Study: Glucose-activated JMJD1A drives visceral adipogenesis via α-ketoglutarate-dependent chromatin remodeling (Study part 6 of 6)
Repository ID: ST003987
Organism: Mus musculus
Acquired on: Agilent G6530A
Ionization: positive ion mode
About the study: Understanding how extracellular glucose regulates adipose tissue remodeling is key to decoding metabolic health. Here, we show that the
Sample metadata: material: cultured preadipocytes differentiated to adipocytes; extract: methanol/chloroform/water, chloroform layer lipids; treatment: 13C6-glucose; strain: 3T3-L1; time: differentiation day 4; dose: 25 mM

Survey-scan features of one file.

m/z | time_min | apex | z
345.334 | 8.37 | 1.5e3 | 1
312.326 | 8.38 | 2.7e3 | -
552.494 | 8.38 | 2.6e3 | -
549.488 | 8.39 | 1.7e4 | 1
623.502 | 8.39 | 3.4e3 | 1
553.500 | 8.39 | 1.6e3 | 1
218.101 | 8.40 | 1.6e3 | -
218.104 | 8.41 | 1.7e3 | -
734.494 | 8.42 | 1.1e4 | 1
673.528 | 8.42 | 2.3e3 | 1
386.271 | 8.42 | 1.4e3 | 1
385.346 | 8.46 | 2.1e3 | 1
575.502 | 8.47 | 4.2e4 | 1
578.513 | 8.47 | 1.1e4 | 1
676.490 | 8.47 | 5.6e3 | 1
338.343 | 8.50 | 8.4e4 | 1
675.673 | 8.50 | 2.9e3 | 1
599.501 | 8.52 | 2.2e4 | 1
859.529 | 8.52 | 2.1e3 | 1
602.510 | 8.52 | 1.3e3 | 1
760.512 | 8.54 | 5.6e3 | 1
563.502 | 8.58 | 1.7e3 | 1
691.537 | 8.58 | 1.6e3 | 1
566.455 | 8.58 | 1.5e3 | 1
702.505 | 8.60 | 3.0e4 | 1
705.514 | 8.60 | 6.0e3 | 1
885.546 | 8.60 | 4.1e3 | 1
708.524 | 8.60 | 1.3e3 | -
625.519 | 8.61 | 3.7e4 | 1
748.511 | 8.61 | 3.3e3 | 1
628.529 | 8.61 | 2.6e3 | 1
340.356 | 8.64 | 4.2e3 | 1
750.549 | 8.64 | 1.6e3 | 1
687.541 | 8.65 | 1.9e3 | 1
589.517 | 8.67 | 2.7e3 | 1
339.288 | 8.69 | 4.2e3 | 1
717.552 | 8.70 | 3.0e4 | 1
284.295 | 8.70 | 9.9e3 | 1
694.518 | 8.70 | 1.3e3 | 1
690.504 | 8.71 | 8.0e3 | 1
285.296 | 8.71 | 1.7e3 | -
693.515 | 8.71 | 1.7e3 | -
419.315 | 8.72 | 2.3e3 | -
613.518 | 8.73 | 2.8e3 | 1
675.548 | 8.78 | 8.5e4 | 1
601.519 | 8.78 | 5.6e3 | 1
580.526 | 8.78 | 2.2e3 | 1
750.562 | 8.78 | 2.0e3 | 1
366.372 | 8.81 | 3.2e3 | 1
678.508 | 8.82 | 4.6e4 | 1
682.519 | 8.82 | 1.8e3 | 1
716.523 | 8.83 | 5.3e4 | 1
762.532 | 8.83 | 3.6e4 | 1
719.535 | 8.83 | 7.8e3 | 1
752.524 | 8.83 | 3.3e3 | 1
722.541 | 8.83 | 2.3e3 | -
723.544 | 8.83 | 1.9e3 | -
724.546 | 8.83 | 1.4e3 | -
728.526 | 8.84 | 2.1e4 | 1
608.464 | 8.84 | 2.7e3 | 1
705.549 | 8.84 | 2.3e3 | 1
748.545 | 8.85 | 1.8e3 | 1
577.521 | 8.86 | 3.0e4 | 1
603.532 | 8.86 | 2.8e4 | 1
606.544 | 8.86 | 3.5e3 | 1
776.545 | 8.88 | 1.6e3 | 1
701.562 | 8.91 | 3.2e5 | 1
1408.034 | 8.95 | 1.5e3 | 1
704.529 | 8.96 | 9.2e5 | 1
627.538 | 8.96 | 3.6e4 | 1
778.541 | 8.96 | 1.6e4 | 1
710.541 | 8.96 | 1.2e4 | 1
836.545 | 8.96 | 5.5e3 | 1
887.562 | 8.98 | 3.3e3 | 1
463.377 | 8.99 | 1.4e3 | 1
788.544 | 9.00 | 4.6e3 | 1
812.541 | 9.01 | 2.5e3 | 1
689.558 | 9.03 | 4.8e4 | 1
653.549 | 9.04 | 1.4e3 | 1
1434.046 | 9.05 | 1.5e3 | 1
838.556 | 9.07 | 4.0e3 | -
721.572 | 9.07 | 1.5e3 | -
743.580 | 9.10 | 3.7e3 | 1
730.542 | 9.11 | 3.0e6 | 1
1460.070 | 9.11 | 1.6e5 | 1
736.558 | 9.11 | 4.6e4 | 1
719.572 | 9.11 | 2.6e4 | 1
692.522 | 9.11 | 1.8e4 | 1
741.572 | 9.11 | 8.9e3 | 1
1422.047 | 9.11 | 1.3e3 | 1
731.918 | 9.11 | 1.3e3 | -
754.538 | 9.17 | 6.0e3 | 1
839.561 | 9.17 | 1.9e3 | 1
429.372 | 9.19 | 2.9e3 | 1
814.558 | 9.19 | 1.7e3 | 1
1418.015 | 9.22 | 1.8e3 | 1
804.555 | 9.23 | 1.8e4 | 1
1448.061 | 9.23 | 3.6e3 | 1
1406.014 | 9.24 | 3.8e3 | 1
692.507 | 9.24 | 3.6e3 | -
